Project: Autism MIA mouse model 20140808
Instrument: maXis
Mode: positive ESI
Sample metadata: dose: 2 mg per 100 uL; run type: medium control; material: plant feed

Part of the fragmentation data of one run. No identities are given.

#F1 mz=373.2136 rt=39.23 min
373.209 | 100,
371.167 | 33,
165.097 | 9,
185.110 | 9,
261.995 | 7,
117.074 | 7,
303.720 | 6,
366.307 | 6,
231.913 | 6,
262.891 | 6,
371.282 | 6,
244.000 | 5,
208.880 | 5,
369.424 | 5

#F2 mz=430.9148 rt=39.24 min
226.953 | 100,
429.316 | 94,
158.962 | 74,
428.246 | 41,
374.218 | 36,
222.835 | 33,
156.176 | 31,
218.045 | 31,
362.934 | 30,
233.150 | 27,
241.085 | 27,
123.120 | 26,
428.349 | 26,
391.185 | 25

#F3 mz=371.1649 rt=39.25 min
371.161 | 100,
369.388 | 21,
369.258 | 19,
369.425 | 18,
330.241 | 13,
367.690 | 12,
368.432 | 11,
368.377 | 11,
324.321 | 11,
356.056 | 10,
269.096 | 10,
268.304 | 9,
193.085 | 9,
147.122 | 8

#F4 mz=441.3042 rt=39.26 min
371.161 | 100,
373.209 | 89,
441.299 | 71,
374.215 | 53,
377.268 | 42,
243.125 | 30,
438.777 | 27,
438.269 | 27,
375.211 | 25,
380.733 | 25,
373.049 | 24,
317.204 | 22,
373.149 | 22,
207.108 | 19

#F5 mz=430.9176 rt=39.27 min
226.950 | 100,
429.317 | 100,
214.194 | 34,
311.295 | 33,
158.962 | 31,
195.002 | 28,
300.881 | 27,
428.283 | 27,
331.286 | 26,
346.865 | 25,
177.160 | 25,
419.266 | 25,
428.255 | 23,
227.959 | 22

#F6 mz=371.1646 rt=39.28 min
371.162 | 100,
369.432 | 40,
369.288 | 23,
369.381 | 17,
284.156 | 16,
369.248 | 16,
368.423 | 16,
179.013 | 15,
185.191 | 14,
369.126 | 14,
219.127 | 14,
331.243 | 14,
215.176 | 13,
301.122 | 13

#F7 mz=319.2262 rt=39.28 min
319.224 | 100,
317.207 | 90,
169.033 | 36,
95.082 | 34,
299.262 | 34,
151.025 | 32,
317.325 | 29,
252.881 | 26,
315.093 | 26,
261.146 | 23,
317.245 | 21,
295.058 | 17,
316.351 | 16,
227.824 | 15

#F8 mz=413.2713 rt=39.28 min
371.162 | 100,
413.274 | 64,
411.306 | 39,
411.265 | 37,
319.312 | 31,
368.893 | 26,
399.192 | 25,
281.828 | 24,
301.143 | 24,
312.725 | 24,
261.165 | 23,
315.238 | 23,
218.113 | 22,
411.341 | 22

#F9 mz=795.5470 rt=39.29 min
184.076 | 100,
795.541 | 96,
333.207 | 48,
373.203 | 43,
318.211 | 41,
357.266 | 40,
136.079 | 39,
198.972 | 39,
639.497 | 39,
213.026 | 38,
650.945 | 37,
661.349 | 37,
183.064 | 35,
431.128 | 35

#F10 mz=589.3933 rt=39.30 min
589.391 | 100,
289.180 | 33,
586.389 | 32,
431.293 | 28,
563.289 | 27,
586.556 | 27,
587.545 | 27,
173.075 | 26,
451.259 | 26,
555.335 | 26,
552.040 | 25,
586.055 | 25,
387.253 | 25,
323.255 | 24

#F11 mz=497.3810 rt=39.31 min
497.386 | 100,
226.948 | 99,
475.391 | 79,
495.370 | 67,
118.118 | 46,
362.922 | 46,
494.565 | 43,
495.335 | 43,
158.963 | 41,
140.056 | 41,
495.844 | 38,
228.016 | 37,
171.014 | 35,
242.075 | 35

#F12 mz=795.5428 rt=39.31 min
795.550 | 100,
286.995 | 62,
555.846 | 58,
793.520 | 57,
317.202 | 56,
323.183 | 55,
105.041 | 54,
238.815 | 54,
391.688 | 51,
737.048 | 50,
793.367 | 50,
243.159 | 48,
422.233 | 48,
175.030 | 46

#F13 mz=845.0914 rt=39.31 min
553.254 | 100,
184.071 | 61,
555.273 | 61,
841.622 | 52,
343.841 | 47,
371.159 | 45,
641.434 | 44,
713.146 | 44,
843.573 | 42,
244.168 | 41,
209.004 | 39,
317.165 | 38,
405.771 | 36,
804.515 | 35

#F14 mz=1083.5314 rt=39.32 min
553.256 | 100,
554.261 | 55,
226.957 | 32,
854.618 | 31,
619.338 | 30,
555.271 | 29,
974.720 | 29,
1019.682 | 29,
900.536 | 28,
462.897 | 27,
814.622 | 26,
564.966 | 25,
698.778 | 25,
1050.621 | 25

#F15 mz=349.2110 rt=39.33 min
349.212 | 100,
347.182 | 25,
333.189 | 22,
329.247 | 21,
69.063 | 20,
197.982 | 20,
347.150 | 20,
347.250 | 20,
216.925 | 17,
291.193 | 17,
237.106 | 16,
284.998 | 15

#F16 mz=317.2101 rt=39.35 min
317.207 | 100,
186.128 | 67,
287.162 | 55,
83.073 | 44,
315.176 | 40,
299.155 | 28,
295.069 | 27,
286.148 | 26,
314.222 | 25,
288.211 | 20

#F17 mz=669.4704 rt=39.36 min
226.951 | 100,
311.291 | 84,
467.303 | 78,
635.405 | 74,
667.426 | 71,
412.345 | 69,
667.551 | 68,
666.636 | 63,
287.846 | 62,
598.948 | 62,
666.438 | 60,
617.069 | 59,
371.250 | 57,
312.300 | 54

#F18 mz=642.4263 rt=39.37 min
642.423 | 100,
507.136 | 36,
273.700 | 33,
293.189 | 33,
611.415 | 31,
563.705 | 29,
372.165 | 28,
579.324 | 28,
639.393 | 26,
577.401 | 26,
186.123 | 25,
327.309 | 25,
585.733 | 25,
640.414 | 25

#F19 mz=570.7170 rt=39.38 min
311.297 | 100,
570.712 | 77,
312.305 | 54,
461.815 | 47,
311.253 | 42,
446.123 | 42,
308.900 | 40,
568.873 | 40,
226.955 | 38,
295.937 | 38,
317.198 | 38,
539.412 | 38,
390.336 | 37,
503.206 | 36

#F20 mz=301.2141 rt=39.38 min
299.150 | 100,
212.240 | 70,
216.099 | 70,
203.032 | 69,
258.089 | 63,
257.239 | 61,
272.300 | 60,
256.258 | 55,
168.072 | 21,
258.242 | 21

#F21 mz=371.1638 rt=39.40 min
371.164 | 100,
368.425 | 22,
233.232 | 22,
172.215 | 18,
369.303 | 18,
369.343 | 16,
145.834 | 16,
275.192 | 15,
200.089 | 13,
369.390 | 13,
356.198 | 13,
241.972 | 12,
193.046 | 11,
248.792 | 11

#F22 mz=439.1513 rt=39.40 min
371.163 | 100,
372.169 | 41,
267.152 | 19,
371.284 | 19,
129.984 | 18,
375.018 | 18,
373.209 | 17,
177.934 | 17,
201.818 | 17,
371.989 | 16,
375.295 | 16,
319.124 | 15,
372.212 | 15,
180.132 | 14

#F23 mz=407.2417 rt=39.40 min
407.237 | 100,
184.073 | 53,
343.130 | 32,
173.135 | 29,
132.987 | 28,
309.214 | 28,
338.097 | 27,
177.123 | 25,
290.206 | 25,
370.095 | 25,
405.258 | 24,
361.235 | 24,
368.104 | 23,
386.122 | 23

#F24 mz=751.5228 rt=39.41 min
751.516 | 100,
385.908 | 39,
416.007 | 36,
371.897 | 36,
749.523 | 35,
363.977 | 34,
213.116 | 32,
426.137 | 31,
635.108 | 30,
493.345 | 28,
319.948 | 28,
341.213 | 28,
311.214 | 27,
735.537 | 27

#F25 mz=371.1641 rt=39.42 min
371.162 | 100,
369.428 | 31,
243.004 | 28,
369.233 | 24,
368.423 | 21,
369.295 | 15,
307.154 | 14,
122.105 | 13,
153.063 | 13,
276.064 | 13,
167.058 | 13,
265.960 | 13,
182.959 | 12,
202.120 | 12

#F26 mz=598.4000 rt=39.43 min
596.417 | 100,
119.086 | 83,
532.278 | 81,
595.398 | 73,
595.406 | 58,
596.366 | 58,
227.089 | 52,
531.363 | 52,
317.201 | 51,
558.122 | 51,
579.326 | 51,
270.017 | 47,
400.253 | 47,
390.882 | 46

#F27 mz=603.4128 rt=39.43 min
603.407 | 100,
601.448 | 36,
301.212 | 34,
216.064 | 31,
251.072 | 31,
411.195 | 30,
601.537 | 30,
247.830 | 30,
485.250 | 29,
601.482 | 29,
264.189 | 29,
165.099 | 27,
178.996 | 25,
214.993 | 24

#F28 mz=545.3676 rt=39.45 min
545.364 | 100,
149.085 | 36,
312.166 | 35,
374.137 | 35,
543.342 | 33,
543.487 | 33,
371.163 | 30,
129.991 | 29,
84.899 | 28,
411.150 | 28,
235.138 | 28,
532.298 | 28,
479.375 | 27,
217.139 | 26

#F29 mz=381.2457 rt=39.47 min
381.244 | 100,
251.151 | 23,
191.108 | 21,
294.252 | 21,
314.772 | 19,
379.271 | 18,
209.076 | 18,
361.092 | 17,
279.199 | 17,
77.109 | 17,
379.308 | 17,
365.185 | 16,
379.109 | 16,
317.249 | 16

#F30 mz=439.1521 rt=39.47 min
371.163 | 100,
437.235 | 34,
264.273 | 27,
111.044 | 27,
437.349 | 27,
322.169 | 26,
401.066 | 26,
396.252 | 24,
373.272 | 24,
353.109 | 22,
439.146 | 22,
368.163 | 21,
437.308 | 21,
187.099 | 21

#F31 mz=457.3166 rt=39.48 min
454.777 | 100,
455.197 | 73,
455.332 | 62,
373.264 | 57,
455.310 | 57,
185.110 | 46,
454.277 | 45,
338.877 | 41,
433.866 | 41,
406.096 | 36,
298.753 | 30,
398.084 | 18,
387.461 | 11

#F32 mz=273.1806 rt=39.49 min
273.178 | 100,
179.969 | 31,
199.120 | 26,
271.113 | 22,
202.123 | 22,
229.210 | 22,
271.084 | 21,
91.894 | 21,
271.205 | 20,
217.160 | 19,
254.247 | 19,
174.097 | 14

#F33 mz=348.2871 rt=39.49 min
348.287 | 100,
188.082 | 22,
105.954 | 18,
249.154 | 18,
195.058 | 17,
291.241 | 15,
293.169 | 14,
277.938 | 14,
137.071 | 13,
346.177 | 12,
64.072 | 9,
324.867 | 7,
325.354 | 5

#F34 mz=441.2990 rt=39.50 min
371.157 | 100,
441.294 | 89,
439.147 | 55,
372.166 | 53,
373.170 | 42,
333.404 | 36,
151.071 | 34,
356.173 | 33,
439.281 | 33,
329.161 | 30,
247.233 | 29,
194.117 | 28,
438.290 | 28,
288.157 | 25

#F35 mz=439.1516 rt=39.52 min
371.162 | 100,
373.170 | 31,
372.172 | 25,
439.149 | 25,
256.131 | 20,
400.282 | 18,
368.278 | 17,
437.233 | 16,
95.127 | 16,
207.165 | 16,
400.325 | 15,
399.200 | 14,
199.134 | 14,
437.292 | 14

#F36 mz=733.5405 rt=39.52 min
733.534 | 100,
730.519 | 42,
377.245 | 41,
363.227 | 41,
381.240 | 40,
731.475 | 39,
333.201 | 38,
297.691 | 37,
492.339 | 37,
731.100 | 37,
314.190 | 36,
483.089 | 36,
335.882 | 35,
321.998 | 34

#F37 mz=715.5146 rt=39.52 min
715.510 | 100,
713.493 | 26,
371.157 | 21,
159.146 | 21,
288.221 | 21,
337.213 | 20,
713.633 | 20,
365.239 | 20,
129.090 | 19,
177.112 | 19,
309.211 | 19,
670.804 | 19,
244.165 | 18,
673.305 | 18

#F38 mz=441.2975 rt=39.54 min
371.161 | 100,
441.300 | 85,
372.164 | 70,
373.264 | 47,
337.922 | 36,
375.296 | 33,
377.271 | 33,
135.111 | 32,
285.230 | 30,
439.239 | 30,
271.100 | 29,
356.158 | 29,
423.248 | 29,
368.274 | 27

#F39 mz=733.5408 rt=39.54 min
733.537 | 100,
731.509 | 61,
347.185 | 37,
645.452 | 28,
553.682 | 25,
211.111 | 25,
484.046 | 25,
325.885 | 23,
341.206 | 23,
205.083 | 22,
410.017 | 22,
405.324 | 21,
647.504 | 21,
119.095 | 20

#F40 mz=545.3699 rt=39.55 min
545.363 | 100,
543.384 | 40,
543.568 | 29,
139.046 | 25,
367.854 | 21,
542.388 | 20,
305.101 | 20,
312.989 | 19,
474.402 | 19,
224.921 | 18,
478.209 | 18,
499.363 | 18,
508.372 | 18,
226.951 | 18

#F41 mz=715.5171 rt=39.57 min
715.508 | 100,
377.414 | 41,
648.545 | 38,
613.474 | 38,
286.192 | 37,
371.729 | 36,
161.122 | 35,
626.044 | 35,
647.557 | 35,
712.479 | 35,
213.125 | 33,
331.199 | 33,
183.142 | 33,
431.254 | 33

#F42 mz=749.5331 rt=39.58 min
747.538 | 100,
749.529 | 90,
746.458 | 69,
262.897 | 52,
460.803 | 41,
309.204 | 40,
196.092 | 37,
147.103 | 35,
195.105 | 35,
439.312 | 35,
222.064 | 34,
423.285 | 33,
734.125 | 33,
183.099 | 32

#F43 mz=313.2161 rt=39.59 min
313.215 | 100,
311.254 | 48,
269.018 | 26,
274.193 | 19,
80.976 | 19,
253.967 | 19,
311.215 | 18,
147.026 | 17,
201.126 | 17,
90.988 | 17,
239.138 | 17,
154.973 | 15,
195.094 | 15,
283.081 | 15

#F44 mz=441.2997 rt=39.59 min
441.295 | 100,
371.161 | 57,
439.158 | 52,
372.166 | 47,
413.209 | 27,
359.759 | 27,
305.185 | 24,
251.129 | 20,
413.262 | 20,
439.262 | 20,
341.210 | 19,
374.172 | 19,
397.188 | 19,
315.143 | 18

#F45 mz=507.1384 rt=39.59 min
439.142 | 100,
372.161 | 95,
371.161 | 69,
505.333 | 66,
440.147 | 52,
504.815 | 45,
494.004 | 45,
131.045 | 40,
255.908 | 39,
322.880 | 38,
301.219 | 37,
338.229 | 36,
373.172 | 36,
504.344 | 36

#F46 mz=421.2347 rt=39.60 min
421.229 | 100,
357.142 | 61,
419.272 | 57,
262.137 | 37,
388.374 | 37,
361.939 | 33,
67.884 | 32,
177.099 | 32,
308.900 | 31,
349.173 | 30,
401.699 | 29,
419.318 | 29,
403.395 | 28,
173.073 | 27

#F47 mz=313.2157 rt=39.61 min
313.215 | 100,
311.248 | 17,
310.755 | 12,
310.870 | 12,
125.112 | 10,
149.985 | 10,
287.179 | 9,
130.968 | 8,
201.112 | 7,
295.205 | 7,
311.117 | 6,
161.091 | 5,
199.008 | 5,
299.172 | 5

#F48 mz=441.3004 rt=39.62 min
371.163 | 100,
441.303 | 82,
439.158 | 51,
373.173 | 35,
373.255 | 32,
426.749 | 25,
372.160 | 22,
276.342 | 21,
238.879 | 19,
341.206 | 19,
374.272 | 19,
370.698 | 18,
372.277 | 18,
423.346 | 17

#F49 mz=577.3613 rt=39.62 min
371.165 | 100,
575.402 | 35,
373.153 | 31,
575.370 | 27,
233.181 | 25,
423.899 | 25,
298.306 | 22,
529.316 | 21,
463.317 | 21,
575.506 | 21,
265.050 | 20,
509.236 | 20,
516.318 | 20,
535.359 | 20

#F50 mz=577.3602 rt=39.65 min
371.169 | 100,
575.407 | 97,
577.366 | 92,
575.369 | 69,
575.453 | 60,
439.146 | 48,
508.147 | 43,
451.293 | 42,
227.968 | 42,
273.315 | 40,
211.111 | 38,
377.202 | 36,
507.133 | 34,
574.444 | 34

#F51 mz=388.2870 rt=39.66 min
388.287 | 100,
386.298 | 42,
385.287 | 32,
109.105 | 31,
136.072 | 29,
327.172 | 26,
108.050 | 26,
326.881 | 26,
126.053 | 24,
298.271 | 21,
322.162 | 21,
119.086 | 20,
323.144 | 18,
350.311 | 18

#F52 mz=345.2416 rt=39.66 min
345.241 | 100,
313.147 | 30,
307.252 | 28,
185.996 | 28,
343.166 | 25,
131.009 | 24,
321.113 | 20,
343.204 | 20,
302.311 | 18,
343.123 | 17,
213.011 | 16,
260.041 | 16,
301.205 | 16,
343.248 | 15

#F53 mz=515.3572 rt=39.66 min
515.352 | 100,
513.350 | 25,
367.351 | 18,
473.233 | 17,
513.412 | 17,
121.061 | 16,
368.282 | 16,
512.849 | 15,
378.265 | 15,
187.156 | 14,
163.074 | 14,
313.288 | 14,
482.284 | 14,
513.318 | 14

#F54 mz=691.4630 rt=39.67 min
691.458 | 100,
309.991 | 52,
689.513 | 52,
279.181 | 50,
469.188 | 48,
370.212 | 47,
173.143 | 46,
305.873 | 40,
688.407 | 40,
311.299 | 39,
687.513 | 39,
393.162 | 38,
469.963 | 38,
619.923 | 38

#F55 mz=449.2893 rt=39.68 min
449.283 | 100,
433.245 | 30,
161.106 | 25,
405.158 | 24,
167.112 | 24,
363.211 | 23,
96.091 | 21,
365.204 | 21,
389.267 | 21,
447.310 | 21,
122.946 | 20,
382.329 | 19,
390.273 | 19,
377.723 | 17

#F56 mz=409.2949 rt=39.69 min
371.162 | 100,
264.264 | 47,
184.069 | 38,
72.925 | 26,
151.079 | 24,
349.269 | 24,
323.248 | 23,
185.072 | 22,
406.340 | 22,
257.188 | 21,
407.134 | 21,
407.269 | 21,
204.031 | 21,
333.207 | 21

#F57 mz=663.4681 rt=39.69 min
663.468 | 100,
661.490 | 44,
628.868 | 29,
661.445 | 27,
206.141 | 25,
608.438 | 25,
295.096 | 25,
322.212 | 21,
311.292 | 21,
581.322 | 21,
421.910 | 19,
516.842 | 19,
483.761 | 19,
485.197 | 19

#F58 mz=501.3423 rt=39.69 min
501.342 | 100,
158.966 | 34,
226.951 | 30,
498.374 | 24,
499.315 | 19,
275.103 | 18,
498.329 | 18,
418.242 | 17,
499.357 | 17,
194.999 | 17,
263.033 | 16,
391.854 | 16,
475.395 | 16,
214.130 | 15

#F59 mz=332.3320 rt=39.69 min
332.332 | 100,
265.961 | 63,
197.981 | 49,
147.120 | 46,
158.963 | 46,
129.988 | 43,
317.275 | 40,
195.970 | 39,
171.116 | 37,
267.083 | 35,
330.233 | 35,
289.255 | 31,
195.130 | 31,
317.073 | 30

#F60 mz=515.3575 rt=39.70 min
515.351 | 100,
513.363 | 42,
360.264 | 24,
482.293 | 21,
512.351 | 21,
106.134 | 21,
151.989 | 20,
162.070 | 20,
175.035 | 20,
409.288 | 20,
376.217 | 19,
308.917 | 18,
226.942 | 17,
399.120 | 17
